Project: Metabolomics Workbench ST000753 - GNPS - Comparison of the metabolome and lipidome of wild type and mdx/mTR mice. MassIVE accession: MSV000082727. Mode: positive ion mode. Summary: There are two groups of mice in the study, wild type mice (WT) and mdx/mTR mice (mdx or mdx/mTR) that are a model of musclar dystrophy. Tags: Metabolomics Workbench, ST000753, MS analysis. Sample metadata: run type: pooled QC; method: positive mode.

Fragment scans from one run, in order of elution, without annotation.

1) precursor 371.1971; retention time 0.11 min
mz,intensity
59.061,100
88.110,3
101.057,2
111.042,4
128.955,2
129.051,14
147.061,5
166.947,5
241.179,3
259.182,2
264.916,1
268.260,3
268.969,18
285.158,2
310.929,3
352.868,1
354.189,2

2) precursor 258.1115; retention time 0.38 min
mz,intensity
60.082,3
82.950,2
93.943,24
104.105,14
112.896,5
114.892,10
116.890,7
134.017,2
135.000,4
135.006,5
139.914,7
140.067,6
141.075,2
156.927,3
157.012,3
158.029,3
160.034,9
176.008,55
176.036,2
176.064,45
181.084,33
184.078,7
199.043,4
205.121,2
217.005,3
223.102,18
223.130,5
258.115,100

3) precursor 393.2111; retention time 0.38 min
mz,intensity
96.925,2
112.896,32
114.893,57
136.940,13
138.937,4
212.869,4
212.970,3
218.944,2
236.900,1
252.857,8
260.929,3
276.900,7
286.775,2
292.876,14
294.873,100
294.931,2
295.001,2
310.848,5
319.014,1
319.031,2

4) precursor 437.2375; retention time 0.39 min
mz,intensity
112.895,44
114.893,100
116.891,23
136.939,18
166.946,14
166.956,13
210.870,11
234.915,16
256.993,14
272.827,66
273.026,16
278.899,45
280.899,22
281.010,20
292.876,10
294.872,63
296.872,34
338.861,16
338.906,12
339.008,38
339.083,15
354.880,15
354.892,12
354.975,19
355.009,13
376.868,13
376.940,11
377.096,10

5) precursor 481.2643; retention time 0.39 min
mz,intensity
112.896,1
120.965,2
136.940,100
202.969,6
218.943,76
234.917,22
284.970,7
300.946,73
316.920,81
317.116,1
382.948,19
398.923,16
481.259,6

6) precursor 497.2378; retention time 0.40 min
mz,intensity
136.940,65
202.968,1
218.942,47
234.917,34
300.946,22
316.921,68
332.895,16
398.923,25
414.899,5
495.658,1
497.235,100

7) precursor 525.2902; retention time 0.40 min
mz,intensity
112.896,13
114.893,36
136.940,14
138.937,6
202.966,6
218.945,6
260.924,5
262.926,20
263.041,7
268.831,6
270.830,10
276.890,7
278.898,58
284.974,7
292.879,16
294.871,6
300.940,9
344.984,12
360.901,8
360.965,21
382.964,6
424.931,8
426.763,26
426.931,21
427.052,7
442.908,34
443.036,6
525.284,100

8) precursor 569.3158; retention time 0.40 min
mz,intensity
112.897,12
114.893,8
136.940,16
166.948,6
207.018,6
208.019,8
234.916,11
291.037,11
291.092,6
292.880,19
294.872,12
295.876,6
296.871,9
306.911,8
307.014,100
316.923,18
322.888,6
330.961,8
332.895,9
373.034,7
388.954,7
389.006,30
389.088,8
471.024,40
471.100,9
486.983,20
511.244,8
569.323,50

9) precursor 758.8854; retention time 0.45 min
mz,intensity
136.939,7
218.945,11
234.914,6
284.805,3
292.878,4
300.946,17
308.854,3
316.921,34
332.894,5
382.949,5
398.922,12
414.901,7
464.779,3
464.942,3
480.751,3
480.924,33
488.829,3
496.903,14
562.759,6
562.932,17
578.739,4
578.905,43
594.878,11
660.760,4
660.905,24
698.914,2
728.777,3
758.882,100

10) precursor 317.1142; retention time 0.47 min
mz,intensity
136.940,100
218.943,57
234.917,23
299.139,1
317.115,67

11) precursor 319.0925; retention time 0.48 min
mz,intensity
94.931,9
114.894,2
122.922,4
136.940,58
137.947,4
138.938,100
138.994,3
160.903,3
176.879,6
176.928,2
218.943,24
220.901,4
220.941,54
233.034,6
234.917,9
236.915,27
236.944,2
237.084,3
274.907,13
301.223,2

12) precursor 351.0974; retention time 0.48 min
mz,intensity
104.991,3
112.896,8
120.961,1
136.938,5
138.941,1
141.087,1
186.997,9
206.913,2
252.858,2
252.918,2
253.013,1
253.087,4
253.118,4
267.077,2
268.831,7
268.998,16
269.070,3
269.100,2
269.116,5
269.135,1
275.114,2
291.056,6
292.881,2
293.041,1
333.171,1
333.211,1
333.227,1
351.100,100

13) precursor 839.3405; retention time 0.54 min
mz,intensity
425.136,50
451.724,1
453.166,100
839.338,13

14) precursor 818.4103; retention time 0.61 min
mz,intensity
119.086,9
135.080,3
267.120,2
281.140,5
295.118,1
387.179,26
397.196,2
404.206,17
415.212,100
432.238,57
818.406,38

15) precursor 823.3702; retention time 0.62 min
mz,intensity
409.160,26
437.192,100
453.168,10
823.364,44

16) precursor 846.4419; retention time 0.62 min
mz,intensity
119.086,13
135.081,5
281.139,11
295.118,4
397.201,4
413.895,1
415.211,100
432.238,60
846.442,25

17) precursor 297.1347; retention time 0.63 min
mz,intensity
67.055,3
81.071,2
87.047,2
95.088,3
105.069,8
107.087,7
111.048,4
133.065,100
135.119,4
147.067,7
149.023,87
149.129,3
150.026,70
151.070,2
151.075,4
161.096,3
185.115,4
201.170,3
205.083,12
206.088,26
247.164,3
265.179,12
279.114,14
279.134,11
279.203,10
279.230,10
279.256,4
280.164,45

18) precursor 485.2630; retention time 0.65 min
mz,intensity
71.062,38
284.181,1
425.127,3
432.323,1
441.334,1
485.263,100

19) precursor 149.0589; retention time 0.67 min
mz,intensity
50.018,2
51.026,6
65.041,45
77.041,41
80.027,4
85.049,1
93.034,17
105.035,57
119.085,1
121.030,49
149.059,100

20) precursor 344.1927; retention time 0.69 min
mz,intensity
59.065,13
85.029,22
88.115,5
98.985,18
144.101,4
174.993,16
183.172,4
215.027,8
235.179,5
240.231,4
251.000,18
251.047,5
263.243,5
277.181,5
281.238,4
285.205,18
286.142,12
291.230,32
295.187,9
303.144,4
309.203,5
309.241,33
327.014,47
327.079,100
327.200,9
327.214,10
327.243,11
327.264,7

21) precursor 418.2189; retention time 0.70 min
mz,intensity
105.071,1
107.084,1
119.086,35
120.089,32
121.092,10
122.095,2
133.066,2
134.065,1
135.080,3
136.083,4
137.088,2
138.094,1
147.068,1
267.125,1
281.130,1
282.135,1
283.150,2
284.150,1
291.196,1
297.126,1
298.135,1
319.234,1
365.233,1
400.211,1
400.230,1
401.201,2
401.285,1
418.219,100

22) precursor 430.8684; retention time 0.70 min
mz,intensity
119.084,22
133.064,44
135.082,19
279.130,13
281.137,13
297.128,21
297.150,4
349.336,10
413.184,5
413.198,17
414.185,4
415.211,100

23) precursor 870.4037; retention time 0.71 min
mz,intensity
453.167,21
454.171,42
455.169,100
456.172,81

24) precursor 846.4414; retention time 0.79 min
mz,intensity
119.086,9
135.081,2
281.139,7
295.118,2
397.202,2
415.211,100
432.238,35
846.441,18

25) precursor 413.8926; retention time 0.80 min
mz,intensity
71.049,3
83.051,4
88.112,4
107.092,6
113.060,4
117.068,6
119.086,73
129.052,8
129.065,3
133.063,17
134.067,7
135.084,18
156.088,5
171.113,5
199.110,6
207.088,4
207.110,3
263.125,17
263.139,3
279.122,14
397.202,100

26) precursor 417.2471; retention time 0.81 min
mz,intensity
69.036,1
91.055,2
107.087,3
108.089,2
117.071,2
118.073,1
119.086,100
120.089,67
121.092,19
129.052,1
133.065,5
134.068,3
135.080,13
136.084,9
137.087,4
186.099,2
279.116,1
281.140,2
282.144,5
283.145,6
296.124,1
297.125,2
344.130,2
399.206,4
400.204,4

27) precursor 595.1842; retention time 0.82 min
mz,intensity
136.975,2
180.963,2
206.994,1
317.114,23
401.086,6
437.195,6
453.167,4
475.154,1
491.120,11
533.098,2
533.131,1
535.163,100
595.180,22

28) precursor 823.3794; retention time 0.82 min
mz,intensity
407.181,2
408.180,2
409.167,33
409.252,2
437.193,100
438.196,3
439.199,2
453.166,11
454.167,4
455.167,9
823.377,70

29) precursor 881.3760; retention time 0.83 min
mz,intensity
437.194,1
453.166,22
467.182,100
881.387,26

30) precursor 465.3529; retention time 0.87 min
mz,intensity
59.065,5
165.031,2
279.228,2
298.130,2
305.258,3
317.247,3
331.272,3
349.100,4
354.192,13
361.242,5
365.140,3
369.329,2
383.108,3
387.325,4
392.148,5
393.314,3
401.341,9
405.165,13
405.213,3
405.339,3
407.183,3
411.326,18
419.343,4
429.337,36
447.349,48
448.211,100
448.350,3
465.355,79

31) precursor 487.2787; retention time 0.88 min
mz,intensity
59.063,10
73.078,1
88.113,3
89.117,1
103.085,1
119.087,1
209.078,1
470.235,1
487.280,100

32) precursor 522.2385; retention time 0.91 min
mz,intensity
105.071,1
260.993,5
337.024,8
385.168,2
393.085,36
449.149,100
466.175,2
505.217,14
522.236,25

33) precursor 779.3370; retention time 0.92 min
mz,intensity
365.136,70
381.107,3
437.193,100
453.172,3
779.342,39

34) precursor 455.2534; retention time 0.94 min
mz,intensity
59.063,25
455.252,100

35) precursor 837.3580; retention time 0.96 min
mz,intensity
421.182,1
421.210,3
422.199,2
423.157,64
423.209,4
423.257,2
433.246,3
435.149,1
437.187,5
438.192,6
438.209,2
439.201,3
451.157,1
453.166,100
495.209,29
525.225,1
777.162,2
777.318,2

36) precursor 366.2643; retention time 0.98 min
mz,intensity
88.076,3
88.113,100
279.096,4
331.261,1
349.192,3
349.274,1
366.265,30

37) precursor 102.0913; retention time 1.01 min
mz,intensity
57.071,1
58.067,2
60.047,100
60.084,20
61.066,2
74.097,1
84.085,2
102.093,88

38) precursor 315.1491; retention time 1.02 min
mz,intensity
59.063,6
81.072,4
91.055,62
92.058,43
93.062,17
105.035,3
105.068,3
149.022,48
149.059,10
149.134,5
150.028,57
151.028,38
205.086,9
206.087,27
207.092,24
213.099,4
240.073,3
241.077,7
241.088,3
254.982,3
256.132,4
265.213,4
280.233,27
280.258,3
283.197,4
297.244,27
298.248,26
315.152,100

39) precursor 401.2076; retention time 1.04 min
mz,intensity
59.062,62
88.113,85
89.070,4
89.115,28
119.085,3
133.066,11
134.067,3
160.123,3
187.109,4
187.121,2
188.121,4
233.114,3
233.124,6
234.120,9
234.135,3
296.946,3
312.185,3
319.112,5
320.299,2
335.128,4
338.186,6
341.091,4
356.171,2
366.300,4
383.179,2
383.304,8
384.191,8
401.208,100

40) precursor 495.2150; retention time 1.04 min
mz,intensity
59.062,1
104.107,1
124.999,1
184.072,19
185.075,5
435.155,2
437.185,1
441.372,1
477.231,1
477.310,2
477.327,1
477.403,1
495.212,100

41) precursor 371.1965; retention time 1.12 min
mz,intensity
59.062,96
101.057,1
129.049,2
133.061,1
157.100,4
159.020,2
185.129,3
221.157,2
237.161,1
275.275,2
354.333,1
371.193,100

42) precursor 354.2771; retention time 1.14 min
mz,intensity
59.066,1
74.098,2
88.113,49
103.083,2
121.098,2
133.067,2
162.134,1
175.138,1
187.115,5
245.228,1
253.143,11
271.935,1
283.239,2
301.258,3
318.244,3
319.204,3
319.260,6
322.257,2
337.172,2
337.196,1
337.230,10
337.286,3
354.276,100

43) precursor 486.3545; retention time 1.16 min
mz,intensity
72.063,2
88.113,31
151.121,2
279.227,2
335.187,3
387.358,3
391.357,7
397.342,3
397.356,2
399.236,2
399.257,4
405.359,5
405.374,3
406.176,2
408.361,2
409.277,2
415.357,29
419.329,2
433.329,4
433.365,26
451.323,4
451.372,17
468.401,2
469.177,4
469.315,3
469.384,20
469.410,2
486.356,100

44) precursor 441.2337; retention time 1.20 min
mz,intensity
59.064,21
89.062,3
119.085,8
129.107,2
133.073,2
133.085,6
177.129,3
199.174,4
265.030,2
283.167,2
283.259,3
284.176,3
325.176,2
359.195,5
377.335,9
378.306,3
381.190,3
381.225,2
381.241,4
387.310,2
387.326,6
405.332,9
423.211,2
423.348,7
424.238,2
424.331,13
424.351,5
441.238,100

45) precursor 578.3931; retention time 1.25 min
mz,intensity
104.108,2
184.073,15
451.165,1
502.328,6
520.339,100
561.273,1
578.392,17

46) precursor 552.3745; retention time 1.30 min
mz,intensity
104.105,2
184.072,9
274.276,2
476.304,6
493.274,2
494.244,1
494.321,100
499.375,2
517.387,4
535.267,3
535.396,4

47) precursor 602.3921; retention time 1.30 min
mz,intensity
104.107,2
184.072,11
526.326,5
544.339,100
602.393,15

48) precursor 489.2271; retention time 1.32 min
mz,intensity
59.062,26
105.072,1
119.087,6
120.090,4
129.050,1
133.061,1
135.079,1
136.078,2
281.143,3
319.048,1
321.240,1
415.209,4
416.198,3
416.225,11
429.226,3
430.252,1
430.282,3
431.178,4
431.194,2
471.351,2
472.277,17
472.306,3
489.230,100

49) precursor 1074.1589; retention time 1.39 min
mz,intensity
104.106,1
483.247,4
484.249,1
507.249,2
520.339,3
542.322,32
543.324,9
544.334,3
558.296,3
559.299,1
566.320,12
567.325,4
568.335,1
582.306,1
623.446,1
1037.647,1
1061.654,31
1062.657,28
1063.664,1
1074.151,100

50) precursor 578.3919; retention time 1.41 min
mz,intensity
104.108,2
184.073,10
502.330,7
520.340,100
578.393,15

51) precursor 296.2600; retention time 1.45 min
mz,intensity
121.028,3
149.023,100
205.086,19
279.159,22
296.260,6
